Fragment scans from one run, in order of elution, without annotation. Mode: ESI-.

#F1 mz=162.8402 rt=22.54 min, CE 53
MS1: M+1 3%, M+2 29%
162.840 / 100,
61.988 / 9,
77.650 / 3,
109.171 / 2,
50.110 / 2,
83.598 / 2

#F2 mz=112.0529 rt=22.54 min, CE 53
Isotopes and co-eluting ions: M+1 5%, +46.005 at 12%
112.053 / 100,
91.991 / 11,
98.301 / 5,
51.524 / 4,
100.200 / 4,
54.236 / 4,
50.791 / 3

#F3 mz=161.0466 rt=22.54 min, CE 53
73.030 / 100,
101.026 / 65,
156.938 / 54,
138.063 / 45

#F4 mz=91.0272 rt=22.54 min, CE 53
88.079 / 100,
88.877 / 96

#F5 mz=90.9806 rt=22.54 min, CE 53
86.701 / 100,
73.330 / 89,
84.894 / 88

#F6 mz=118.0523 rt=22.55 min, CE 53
74.025 / 100,
85.453 / 73,
92.672 / 69,
74.242 / 62

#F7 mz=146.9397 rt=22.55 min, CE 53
61.988 / 100

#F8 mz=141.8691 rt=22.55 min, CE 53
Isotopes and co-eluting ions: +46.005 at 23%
141.870 / 100,
91.991 / 71,
100.963 / 66,
117.968 / 64,
76.001 / 52

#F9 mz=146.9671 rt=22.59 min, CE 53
61.988 / 100

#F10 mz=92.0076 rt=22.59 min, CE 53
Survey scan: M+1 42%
85.122 / 100,
86.115 / 98,
78.065 / 91

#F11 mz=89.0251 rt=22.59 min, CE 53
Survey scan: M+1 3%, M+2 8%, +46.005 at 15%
89.025 / 100,
71.014 / 3,
50.034 / 1,
59.014 / 1,
69.882 / 1

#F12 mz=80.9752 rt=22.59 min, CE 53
70.274 / 100,
74.012 / 89,
72.935 / 89,
51.766 / 85,
73.223 / 81,
76.873 / 80,
59.128 / 79,
60.503 / 75

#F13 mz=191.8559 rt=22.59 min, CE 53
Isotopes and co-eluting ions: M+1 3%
61.988 / 100,
145.863 / 47,
163.874 / 27,
129.159 / 5,
120.988 / 4

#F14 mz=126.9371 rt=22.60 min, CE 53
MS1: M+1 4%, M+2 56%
82.947 / 100,
99.086 / 9

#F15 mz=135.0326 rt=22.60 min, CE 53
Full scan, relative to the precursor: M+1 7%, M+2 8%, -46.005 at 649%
92.026 / 100,
135.032 / 61,
65.015 / 44,
89.025 / 37,
66.010 / 20

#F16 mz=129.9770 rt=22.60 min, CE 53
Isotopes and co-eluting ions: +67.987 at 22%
61.988 / 100,
91.993 / 3

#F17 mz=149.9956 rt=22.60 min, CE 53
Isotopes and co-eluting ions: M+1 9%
91.991 / 100,
100.077 / 67,
73.497 / 65,
129.211 / 61,
133.388 / 58,
84.504 / 57,
67.833 / 57,
115.869 / 56,
76.364 / 54

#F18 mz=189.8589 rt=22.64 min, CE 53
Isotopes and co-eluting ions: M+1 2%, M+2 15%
61.988 / 100,
143.866 / 64,
161.877 / 46,
189.859 / 8

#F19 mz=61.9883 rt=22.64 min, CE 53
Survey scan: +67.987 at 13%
61.988 / 100

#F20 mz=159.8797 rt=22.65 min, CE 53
141.870 / 100,
159.880 / 81,
61.988 / 70,
91.993 / 17,
134.025 / 12,
127.139 / 11

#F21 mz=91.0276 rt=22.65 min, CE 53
79.960 / 100,
53.059 / 93,
72.805 / 88,
53.808 / 77,
58.896 / 75

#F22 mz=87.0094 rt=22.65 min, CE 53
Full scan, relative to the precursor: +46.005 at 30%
87.010 / 100,
65.475 / 29,
53.834 / 26,
50.730 / 26,
56.790 / 24

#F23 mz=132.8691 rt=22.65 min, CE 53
132.869 / 100,
68.996 / 67,
71.014 / 13,
61.156 / 11,
66.290 / 11,
57.486 / 11

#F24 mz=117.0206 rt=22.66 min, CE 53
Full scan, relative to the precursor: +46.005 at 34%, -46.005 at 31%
73.030 / 100,
117.021 / 25,
99.927 / 16,
84.879 / 14,
74.906 / 13,
62.929 / 13,
95.073 / 12

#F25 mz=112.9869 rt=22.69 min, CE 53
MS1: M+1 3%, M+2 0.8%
68.996 / 100,
112.987 / 3

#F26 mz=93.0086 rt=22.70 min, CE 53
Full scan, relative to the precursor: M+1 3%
65.015 / 100,
93.010 / 97,
74.971 / 82

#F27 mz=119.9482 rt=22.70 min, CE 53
61.988 / 100,
80.265 / 5,
78.361 / 4,
78.036 / 4,
79.122 / 4

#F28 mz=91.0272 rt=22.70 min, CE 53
65.019 / 100,
72.355 / 98,
52.669 / 79

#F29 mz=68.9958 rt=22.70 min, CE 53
62.804 / 100,
52.149 / 97,
58.795 / 96

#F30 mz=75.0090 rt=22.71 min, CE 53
75.009 / 100,
62.433 / 8,
50.421 / 7,
50.000 / 7,
53.269 / 7

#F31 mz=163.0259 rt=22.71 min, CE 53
61.988 / 100,
91.993 / 62,
73.046 / 24,
51.073 / 21

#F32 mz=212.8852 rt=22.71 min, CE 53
120.900 / 100,
61.988 / 71,
91.991 / 29,
184.903 / 14,
102.088 / 13

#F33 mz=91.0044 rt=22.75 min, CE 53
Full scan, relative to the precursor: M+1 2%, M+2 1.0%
62.759 / 100,
75.253 / 95,
73.033 / 93,
53.568 / 91

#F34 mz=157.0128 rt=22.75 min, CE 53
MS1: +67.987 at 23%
89.025 / 100,
91.992 / 41,
78.959 / 33,
69.901 / 23

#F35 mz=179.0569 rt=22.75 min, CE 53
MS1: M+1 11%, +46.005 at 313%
59.014 / 100,
91.991 / 81,
84.991 / 56,
71.014 / 39,
121.888 / 35

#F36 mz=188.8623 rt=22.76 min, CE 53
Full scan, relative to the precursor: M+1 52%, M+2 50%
61.988 / 100,
142.871 / 28,
160.881 / 25,
124.893 / 25,
143.868 / 11,
140.111 / 11,
102.861 / 10

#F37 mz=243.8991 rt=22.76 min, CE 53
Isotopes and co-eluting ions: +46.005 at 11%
61.988 / 100,
91.993 / 45,
103.921 / 20,
186.858 / 14,
93.902 / 13,
101.006 / 11

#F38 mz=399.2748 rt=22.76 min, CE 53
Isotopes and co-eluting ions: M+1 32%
161.502 / 100,
91.993 / 96,
203.488 / 93,
83.286 / 92,
190.484 / 89,
85.534 / 89,
157.211 / 88,
63.036 / 77

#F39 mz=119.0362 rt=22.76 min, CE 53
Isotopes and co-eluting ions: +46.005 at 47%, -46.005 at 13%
59.014 / 100,
70.964 / 97,
64.495 / 93,
78.740 / 91,
74.407 / 89,
77.238 / 84,
65.516 / 83,
59.654 / 81

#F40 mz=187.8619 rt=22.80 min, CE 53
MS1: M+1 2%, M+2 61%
61.988 / 100,
141.869 / 66,
159.880 / 44,
187.862 / 6

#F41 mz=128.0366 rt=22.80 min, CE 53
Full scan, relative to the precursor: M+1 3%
128.037 / 100,
91.993 / 15,
91.988 / 11,
55.962 / 8

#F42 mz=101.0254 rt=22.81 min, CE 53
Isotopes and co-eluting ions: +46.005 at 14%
95.396 / 100,
95.138 / 81,
68.864 / 72,
71.611 / 69,
53.868 / 68,
57.079 / 63,
54.523 / 60,
56.655 / 60

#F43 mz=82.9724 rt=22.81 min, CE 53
63.084 / 100,
55.981 / 86

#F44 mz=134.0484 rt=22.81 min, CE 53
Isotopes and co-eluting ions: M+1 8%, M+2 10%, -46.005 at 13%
134.049 / 100,
107.038 / 34,
92.026 / 21,
67.890 / 16

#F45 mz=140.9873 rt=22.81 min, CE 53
91.992 / 100,
112.919 / 92,
61.977 / 80

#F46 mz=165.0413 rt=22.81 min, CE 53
78.960 / 100,
128.876 / 58,
124.032 / 52,
104.085 / 52,
70.921 / 46

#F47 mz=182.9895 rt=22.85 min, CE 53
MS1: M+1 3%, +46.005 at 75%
68.996 / 100,
112.987 / 24

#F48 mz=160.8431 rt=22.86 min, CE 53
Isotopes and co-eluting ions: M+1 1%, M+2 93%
160.843 / 100,
73.030 / 5,
91.990 / 4,
101.026 / 2,
102.046 / 2,
59.014 / 2,
116.140 / 2,
63.960 / 2

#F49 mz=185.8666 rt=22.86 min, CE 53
61.988 / 100,
139.874 / 67,
157.885 / 42,
57.976 / 11,
87.020 / 7

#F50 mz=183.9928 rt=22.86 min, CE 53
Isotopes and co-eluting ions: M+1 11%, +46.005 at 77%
68.996 / 100,
69.999 / 46,
113.990 / 22,
57.976 / 21,
112.987 / 19

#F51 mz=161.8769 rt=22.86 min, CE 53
143.866 / 100,
161.877 / 69,
91.991 / 25,
83.069 / 20,
143.856 / 20,
73.992 / 18

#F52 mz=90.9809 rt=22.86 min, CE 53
58.690 / 100,
83.129 / 92,
64.919 / 87

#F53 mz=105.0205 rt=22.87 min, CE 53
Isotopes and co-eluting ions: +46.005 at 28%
59.014 / 100,
91.993 / 11,
105.020 / 10,
78.700 / 8,
67.163 / 8,
54.610 / 7

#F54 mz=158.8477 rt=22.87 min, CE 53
158.848 / 100,
91.993 / 54,
133.082 / 39,
82.048 / 36,
126.135 / 31,
51.905 / 31

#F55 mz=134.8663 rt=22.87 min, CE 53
92.026 / 100,
134.866 / 91,
65.015 / 42,
89.025 / 37,
91.990 / 13,
66.010 / 13

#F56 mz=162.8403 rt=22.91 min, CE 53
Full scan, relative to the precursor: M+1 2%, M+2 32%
162.840 / 100,
61.988 / 9,
91.993 / 3,
120.098 / 2,
59.956 / 2

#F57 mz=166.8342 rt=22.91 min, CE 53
68.996 / 100,
91.991 / 55,
166.835 / 49,
98.361 / 48,
59.516 / 39,
51.699 / 35

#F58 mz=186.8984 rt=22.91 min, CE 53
61.988 / 100,
122.896 / 49,
91.990 / 18,
95.975 / 6

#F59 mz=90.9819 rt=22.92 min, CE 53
74.029 / 100,
51.392 / 99,
68.620 / 87

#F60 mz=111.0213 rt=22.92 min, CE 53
111.021 / 100,
53.844 / 43,
50.913 / 43,
58.147 / 42,
51.539 / 39,
61.606 / 39,
59.534 / 37

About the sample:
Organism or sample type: Mus musculus
Instrument: Thermo Q Exactive Orbitrap
Material: duodenum intestinal content
Treatment: vehicle (saline)
Time: 4 h after injection
Sample: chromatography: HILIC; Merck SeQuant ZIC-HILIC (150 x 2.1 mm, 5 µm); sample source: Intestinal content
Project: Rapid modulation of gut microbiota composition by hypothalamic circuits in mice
